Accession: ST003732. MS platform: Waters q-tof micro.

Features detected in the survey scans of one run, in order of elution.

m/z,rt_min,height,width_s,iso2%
816.617,5.03,5.4e3,2,-
522.524,5.03,3.4e3,3,-
1102.051,5.03,1.6e3,2,-
870.671,5.03,1.4e3,3,-
773.581,5.04,1.8e3,2,-
783.573,5.04,7.9e3,5,-
810.623,5.04,2.7e3,1,-
850.569,5.05,3.2e3,5,-
758.616,5.05,1.9e3,1,-
810.581,5.05,1.4e3,2,-
784.599,5.05,4.7e3,3,-
781.574,5.05,2.2e3,2,-
803.627,5.05,9.3e3,4,-
756.521,5.05,2.4e3,2,-
851.583,5.05,1.4e3,2,-
811.664,5.06,3.8e3,3,-
759.584,5.06,1.7e3,3,-
606.554,5.06,1.8e3,3,-
860.614,5.06,1.1e4,3,22
842.577,5.07,3.0e3,3,-
814.547,5.07,2.9e3,4,-
789.544,5.07,1.6e3,4,-
792.565,5.07,7.9e3,5,-
876.586,5.07,2.1e3,3,-
785.653,5.07,1.7e3,2,-
797.645,5.08,9.1e3,2,-
808.582,5.08,5.7e3,2,-
812.538,5.08,5.5e3,6,-
846.604,5.08,3.8e3,5,-
816.614,5.08,2.4e3,2,-
864.559,5.08,2.1e3,3,-
864.569,5.08,3.1e3,2,-
810.643,5.08,2.4e3,1,-
832.653,5.08,1.9e3,3,-
766.539,5.09,5.6e3,2,-
781.593,5.09,6.5e3,3,-
848.650,5.09,5.8e3,3,-
825.637,5.09,3.9e3,3,-
811.636,5.09,2.4e3,6,-
764.610,5.09,1.4e3,2,-
